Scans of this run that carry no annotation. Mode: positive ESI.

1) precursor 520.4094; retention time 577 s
184.043=999,185.040=60,502.292=846,503.271=204

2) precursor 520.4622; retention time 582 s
184.039=999,184.992=76,459.136=27,460.111=25,461.184=22,502.285=977,503.315=260,504.257=29

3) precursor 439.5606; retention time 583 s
265.164=233,267.146=992,268.178=226,284.139=492,285.137=770,403.306=380,420.239=248,421.273=999,422.249=272,423.206=278

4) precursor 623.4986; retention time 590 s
349.059=999,368.955=125,419.133=442,423.142=243,469.121=430,477.247=179,495.184=120,551.172=175,592.266=201,604.252=144

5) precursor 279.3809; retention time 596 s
121.124=405,149.160=123,166.989=196,169.059=151,171.991=179,173.114=193,180.967=124,181.142=174,204.961=245,208.067=999

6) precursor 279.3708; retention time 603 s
135.116=230,149.119=199,163.088=151,169.087=145,177.100=298,181.065=154,191.088=139,207.081=720,208.056=999,209.047=169

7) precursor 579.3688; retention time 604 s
218.901=62,299.149=102,301.162=495,302.141=52,349.109=724,375.089=999,543.222=47,560.245=113,561.102=71,562.263=63

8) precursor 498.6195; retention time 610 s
236.108=112,480.364=999,481.339=340,482.321=67

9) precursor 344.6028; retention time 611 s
102.057=424,120.125=731,184.198=380,185.174=666,186.171=898,203.232=420,240.293=425,300.287=999,325.178=303,326.289=293

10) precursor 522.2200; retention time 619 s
184.041=999,185.044=42,417.247=73,433.259=189,434.114=21,461.331=21,502.282=46,504.306=765,505.298=162

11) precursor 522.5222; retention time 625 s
184.066=532,315.144=41,433.281=58,461.268=31,487.301=49,502.275=81,503.454=55,504.315=999,505.287=403,506.297=108

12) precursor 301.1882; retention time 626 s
100.025=67,170.934=417,202.053=62,212.053=52,217.178=122,244.985=999,246.136=144,255.168=107,282.280=322,287.263=146

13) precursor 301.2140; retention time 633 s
217.044=414,231.121=494,240.272=401,241.041=352,244.960=884,257.238=519,281.325=802,282.221=490,283.006=999,298.835=545

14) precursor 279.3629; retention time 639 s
131.081=95,139.035=165,149.020=220,163.112=110,167.063=119,177.051=86,181.065=370,207.084=97,208.048=999,209.131=317

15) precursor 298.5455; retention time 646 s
170.959=227,193.777=261,233.080=26,243.166=272,261.178=337,270.105=372,279.195=999,280.023=241,281.143=555

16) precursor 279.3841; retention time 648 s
149.062=855,163.071=342,167.037=308,169.021=309,177.078=294,181.057=387,205.035=257,208.040=999,208.990=387,261.116=444

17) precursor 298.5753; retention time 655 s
135.084=301,171.085=315,188.900=216,199.990=122,214.897=384,237.178=134,261.241=113,279.195=999,279.711=200,281.147=163

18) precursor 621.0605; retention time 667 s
307.089=41,499.340=999,500.321=303,501.375=92,539.336=109,540.201=21,585.386=27,603.367=21,619.249=332

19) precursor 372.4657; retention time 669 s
120.063=164,259.042=285,283.243=199,287.213=182,302.161=168,303.144=155,325.342=322,328.377=175,353.240=999,358.219=420

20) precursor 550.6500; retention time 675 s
171.083=33,236.049=999,237.012=69,238.120=141,294.034=116,295.085=28,448.266=38,504.354=67,505.274=24,532.290=35

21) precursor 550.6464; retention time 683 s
236.081=999,238.086=118,294.087=112,393.192=121,405.221=125,439.225=142,504.366=130,531.202=156,532.239=115,533.241=232

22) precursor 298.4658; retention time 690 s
138.147=683,153.115=959,184.053=562,194.178=952,198.953=654,203.959=609,252.241=647,269.303=999,279.181=719,281.161=550

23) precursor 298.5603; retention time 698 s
175.084=233,184.866=218,189.178=184,213.209=250,221.272=244,245.155=235,271.309=188,279.230=369,280.022=328,281.123=999

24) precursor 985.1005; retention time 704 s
730.503=68,786.531=114,787.563=71,843.609=233,844.572=147,871.586=69,899.609=126,956.691=999,957.617=553,958.613=176

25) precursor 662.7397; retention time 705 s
236.063=352,307.126=359,336.087=954,337.073=426,449.209=535,543.334=956,549.271=999,551.265=451,643.281=365,645.257=313

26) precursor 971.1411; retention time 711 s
716.436=67,772.465=70,829.607=136,830.570=109,839.552=61,856.638=66,885.573=93,942.657=999,943.629=454,944.649=169

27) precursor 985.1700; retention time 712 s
843.580=228,844.646=119,857.557=61,870.544=53,871.606=98,885.535=67,956.698=999,957.675=567,958.619=189,966.661=74

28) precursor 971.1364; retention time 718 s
716.532=47,772.519=54,829.587=183,830.575=98,857.573=59,885.599=112,926.670=40,942.641=999,943.621=429,944.596=139

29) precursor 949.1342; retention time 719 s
340.228=148,510.290=137,609.331=150,623.383=452,736.448=259,835.526=999,836.511=425,849.536=319,850.589=188,920.636=308

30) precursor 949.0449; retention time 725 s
340.225=169,609.339=362,610.325=111,623.346=257,722.464=191,835.519=999,836.503=386,849.566=111,920.637=196,921.609=125

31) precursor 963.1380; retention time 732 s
354.259=118,566.365=102,623.376=335,624.363=112,736.490=176,737.468=87,849.569=999,850.517=477,934.640=221,935.644=115

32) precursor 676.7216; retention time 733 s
336.137=883,350.154=572,449.187=124,463.184=205,481.238=561,549.292=380,563.264=999,657.352=220,658.452=266,659.407=148

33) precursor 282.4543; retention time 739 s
111.136=101,123.132=88,135.125=118,149.141=125,163.151=151,177.194=117,247.186=999,248.236=207,265.237=819,266.228=234

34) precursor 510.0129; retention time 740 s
210.146=758,354.151=978,354.703=760,410.752=637,439.245=455,452.179=521,467.725=439,480.197=438,495.759=552,500.763=999

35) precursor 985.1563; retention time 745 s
730.427=50,786.540=81,843.618=176,844.606=101,870.619=73,899.627=78,940.685=51,956.664=999,957.653=430,958.660=152

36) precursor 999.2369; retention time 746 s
744.507=88,800.545=52,857.615=153,858.627=106,884.617=58,885.649=71,913.663=90,970.717=999,971.628=501,972.642=157

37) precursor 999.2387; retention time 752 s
744.539=82,800.592=52,857.586=179,858.546=59,884.606=59,885.641=79,899.571=41,970.698=999,971.663=491,972.642=183

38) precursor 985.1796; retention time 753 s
730.562=58,843.623=149,844.622=117,870.582=64,871.606=73,899.613=82,956.699=999,957.660=480,958.641=150,966.687=50

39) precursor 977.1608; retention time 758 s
354.242=156,510.353=86,580.390=85,623.360=113,637.424=274,750.497=180,863.574=999,864.522=425,948.622=183,949.652=108

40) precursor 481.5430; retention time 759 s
227.100=365,321.280=999,355.181=411,357.280=179,403.193=166,432.275=189,435.255=623,436.301=175,453.290=196,462.331=238

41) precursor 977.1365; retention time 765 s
354.274=149,623.372=126,637.382=330,638.362=109,750.500=200,751.483=101,863.575=999,864.541=506,948.647=144,949.697=87

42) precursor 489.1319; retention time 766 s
156.074=281,227.151=346,241.107=999,340.175=490,354.231=168,411.216=145,425.312=199,432.254=624,432.764=310,453.276=186

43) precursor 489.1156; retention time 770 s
156.121=192,227.138=186,241.125=999,242.118=144,340.174=213,354.270=224,411.205=137,432.274=577,432.778=221,453.295=223

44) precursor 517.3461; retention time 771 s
361.188=999,389.674=425,417.728=460,418.290=357,418.703=337,439.208=342,460.192=389,474.261=321,507.715=432,508.757=632

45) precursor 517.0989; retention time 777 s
361.166=780,361.678=336,362.222=725,389.705=330,417.729=755,428.709=322,439.207=345,460.229=416,503.793=347,507.733=999

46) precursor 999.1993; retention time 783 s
744.488=72,745.503=61,857.577=163,858.565=70,884.594=86,885.617=62,970.680=999,971.648=458,972.644=186,980.681=62

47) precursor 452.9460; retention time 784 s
295.202=101,309.159=285,310.380=170,312.373=999,313.355=225,325.125=243,410.238=94,411.171=297,413.206=338,431.954=94

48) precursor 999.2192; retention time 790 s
744.490=46,800.548=73,801.595=59,857.609=180,858.575=79,884.594=52,913.633=105,970.696=999,971.657=458,972.670=185

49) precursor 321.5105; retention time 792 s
121.152=90,123.165=101,135.104=82,163.052=55,194.959=44,229.086=60,251.178=53,280.255=65,303.283=999,304.283=143

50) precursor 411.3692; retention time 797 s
191.039=149,253.157=76,267.076=106,269.129=81,309.137=75,325.279=119,369.190=142,383.241=73,393.279=999,394.284=277

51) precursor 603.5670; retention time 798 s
483.359=999,484.333=284,485.326=44,523.296=241,524.331=66,562.727=31,563.118=35,584.322=35,585.187=42,587.290=30

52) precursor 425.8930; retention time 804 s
255.148=531,283.155=352,301.089=211,363.295=252,379.263=976,380.254=375,381.298=999,382.287=276,407.271=522,408.235=201

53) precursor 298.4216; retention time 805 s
105.062=599,157.071=549,159.114=424,210.057=999,211.107=545,238.053=556,253.086=512,269.165=496,280.207=982,296.222=564

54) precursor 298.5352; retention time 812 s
116.084=999,136.962=810,143.053=735,157.121=978,158.997=979,199.178=748,212.213=775,214.834=768,221.991=869,269.231=799

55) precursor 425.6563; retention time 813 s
189.077=92,191.071=96,215.115=95,231.132=126,283.049=95,379.211=360,381.283=154,406.327=147,407.268=999,408.309=413

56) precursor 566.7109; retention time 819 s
341.302=818,342.294=141,385.703=96,387.244=999,387.728=399,388.230=333,388.721=132,389.217=63,507.290=88,509.261=46

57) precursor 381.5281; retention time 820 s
159.053=594,186.052=777,227.176=973,231.053=905,237.022=702,251.147=689,261.209=560,303.303=824,341.178=738,364.322=999

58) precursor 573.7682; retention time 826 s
383.201=505,413.116=685,455.309=599,495.217=498,518.303=539,528.396=528,529.363=999,533.022=493,540.335=489,556.145=480

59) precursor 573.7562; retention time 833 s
376.287=391,455.322=536,461.212=349,527.315=500,536.224=438,538.450=892,539.528=356,555.309=443,556.384=999,557.309=600

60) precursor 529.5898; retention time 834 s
360.345=999,361.413=284,443.408=173,473.163=180,483.239=526,485.213=331,487.146=264,510.318=233,511.176=220,512.442=238

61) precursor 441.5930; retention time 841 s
207.140=234,257.109=241,311.165=336,315.132=217,345.205=206,381.245=837,382.211=307,422.307=299,423.293=999,424.314=206

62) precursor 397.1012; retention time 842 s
227.144=148,251.144=301,269.185=352,271.159=202,293.212=262,307.233=249,311.198=999,325.239=178,377.292=997,378.271=379

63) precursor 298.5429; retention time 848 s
139.022=757,158.170=312,177.059=646,177.210=318,207.022=475,209.084=334,254.286=671,269.303=274,270.200=678,279.154=999

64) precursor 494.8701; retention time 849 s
242.265=103,268.323=60,270.310=999,271.328=245,298.353=137,299.258=48,475.197=63,475.368=30,476.170=38,477.299=38

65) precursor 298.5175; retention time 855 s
147.084=390,165.147=153,180.991=690,195.116=214,225.178=723,251.178=241,265.085=232,278.053=178,279.153=229,280.099=999

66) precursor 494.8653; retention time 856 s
270.300=999,271.270=377,298.345=187,449.206=272,450.149=298,451.152=404,452.114=181,453.135=302,454.130=226,476.449=212

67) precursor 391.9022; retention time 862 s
149.000=877,177.140=738,263.115=277,267.236=305,279.043=376,289.132=999,307.162=487,320.124=250,321.193=261,376.255=411

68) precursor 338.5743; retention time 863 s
111.048=68,135.155=157,149.096=135,163.129=94,191.184=82,226.191=74,303.275=869,304.302=248,321.301=999,322.296=238

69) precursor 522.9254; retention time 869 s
269.292=41,270.300=959,271.288=231,296.367=88,298.297=999,299.365=182,462.260=36,465.259=45,481.062=49,506.105=35

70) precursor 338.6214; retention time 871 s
109.116=92,125.119=155,137.147=92,149.130=193,177.093=158,221.212=107,254.058=175,303.305=760,304.331=106,321.252=999

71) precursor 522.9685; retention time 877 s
270.292=643,271.336=169,296.277=130,297.128=253,298.302=999,299.371=150,407.310=184,465.315=568,477.290=107,503.385=130

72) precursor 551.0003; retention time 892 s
298.331=999,299.348=250,343.211=29,447.416=27,490.383=36,494.354=33,503.258=28,505.424=22,531.317=26,535.362=496

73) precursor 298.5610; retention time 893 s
111.116=132,138.897=203,241.147=283,251.108=198,252.741=419,253.074=999,266.147=180,279.054=340

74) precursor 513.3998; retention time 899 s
255.132=999,256.215=353,283.249=226,327.120=522,466.333=328,477.363=389,494.344=245,495.349=714,496.287=527,511.191=498

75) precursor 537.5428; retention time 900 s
197.107=148,213.083=40,253.116=26,255.108=999,256.119=129,475.407=21,479.387=32,491.369=86,497.204=107,518.295=21

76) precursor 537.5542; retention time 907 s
197.141=109,226.989=185,255.106=999,401.243=301,402.280=116,425.203=147,477.319=136,479.319=115,493.303=130,519.397=116

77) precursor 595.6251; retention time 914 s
213.069=53,255.126=267,256.138=67,271.071=149,272.168=28,313.162=999,314.118=89,467.364=26

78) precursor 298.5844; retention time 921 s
198.991=157,209.022=379,213.208=255,214.272=325,216.895=365,226.021=183,270.244=999

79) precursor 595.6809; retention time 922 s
213.060=36,255.132=282,256.150=39,271.114=193,273.128=20,313.132=999,314.149=127,331.056=31,509.175=44,585.358=27

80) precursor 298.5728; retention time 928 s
123.147=202,198.866=295,213.892=46,239.147=456,261.928=368,268.232=310,275.709=999,278.205=77,280.181=340

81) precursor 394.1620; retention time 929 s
134.090=149,211.136=85,225.166=66,267.165=251,268.126=999,269.151=352,309.139=57,323.182=73,335.234=183,375.243=71

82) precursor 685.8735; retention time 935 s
286.147=525,399.335=466,408.116=391,431.149=443,514.836=698,612.319=999,649.428=547,680.366=415,681.432=585,683.455=833

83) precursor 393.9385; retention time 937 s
134.095=303,211.116=83,267.201=283,268.128=999,269.106=484,322.233=178,323.234=168,335.245=172,336.243=105,375.286=97

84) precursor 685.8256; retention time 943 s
371.253=302,429.266=801,515.367=601,611.330=693,613.309=359,617.652=354,640.358=365,649.334=481,667.390=262,683.335=999

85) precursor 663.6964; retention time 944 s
336.148=94,495.251=234,496.201=172,543.392=58,549.236=116,551.286=951,552.249=353,607.329=999,608.278=262,661.442=44

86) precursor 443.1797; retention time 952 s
247.109=489,261.077=726,306.784=406,323.316=374,345.148=292,367.367=381,382.159=316,385.267=999,423.298=531,425.276=920

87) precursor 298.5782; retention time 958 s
213.115=252,215.173=90,251.770=102,254.053=208,254.274=782,282.219=999,283.022=861

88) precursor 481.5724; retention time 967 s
239.084=163,283.120=631,355.167=285,399.259=155,435.226=294,435.424=102,436.331=93,463.242=122,465.288=999,466.288=186

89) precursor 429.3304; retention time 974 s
261.021=52,301.042=52,309.177=271,309.326=63,311.281=999,325.186=62,369.289=64,371.176=133,413.209=65,427.140=64

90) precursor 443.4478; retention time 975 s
161.029=220,261.070=754,383.304=365,385.229=999,396.311=219,397.233=239,399.156=278,425.303=317,426.413=233,441.369=274

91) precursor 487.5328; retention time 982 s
264.104=365,305.101=999,425.292=249,429.261=392,430.371=266,468.227=233,469.290=222,471.269=434,485.269=263,485.482=222

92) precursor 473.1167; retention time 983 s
172.018=594,289.111=396,305.063=918,335.072=442,415.333=999,427.286=562,453.353=476,454.355=570,455.274=439,471.345=865

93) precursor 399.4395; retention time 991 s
199.005=416,296.262=316,299.101=999,311.287=526,329.238=195,341.224=228,353.125=160,379.297=189,381.251=144,382.195=241

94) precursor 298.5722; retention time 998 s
214.085=175,234.283=393,241.178=454,246.239=136,252.897=650,268.303=999,280.085=150

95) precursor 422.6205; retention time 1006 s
134.121=242,148.121=129,162.181=42,322.270=90,336.237=999,337.261=345,338.249=59,350.299=114,351.292=40,377.239=73

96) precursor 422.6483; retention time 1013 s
134.085=124,148.118=138,296.237=40,322.232=75,336.220=999,337.247=411,350.246=164,351.241=87,364.347=34,377.243=43

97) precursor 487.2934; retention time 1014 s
264.062=381,287.141=300,305.142=999,315.133=280,429.240=470,441.070=244,467.331=358,468.334=275,469.065=272,485.299=441

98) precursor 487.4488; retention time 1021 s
264.071=577,305.109=999,315.058=447,429.258=464,431.287=345,441.144=229,441.412=223,468.147=228,471.231=371,485.268=480

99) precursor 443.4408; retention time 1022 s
261.057=999,309.285=385,315.097=378,385.226=541,396.297=324,399.180=654,424.389=340,425.304=643,427.201=361,441.272=560

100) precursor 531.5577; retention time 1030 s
195.083=337,349.120=850,350.134=376,362.845=346,411.180=405,456.080=355,512.218=337,513.141=462,515.371=999,529.326=337

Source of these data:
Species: Fungi
MS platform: amaZon X
Preparation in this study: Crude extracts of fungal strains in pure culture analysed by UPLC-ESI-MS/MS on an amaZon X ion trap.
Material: crude extract of pure fungal culture
Method: UPLC-ESI-MS/MS, amaZon X
Setting: root endosphere isolate
Study: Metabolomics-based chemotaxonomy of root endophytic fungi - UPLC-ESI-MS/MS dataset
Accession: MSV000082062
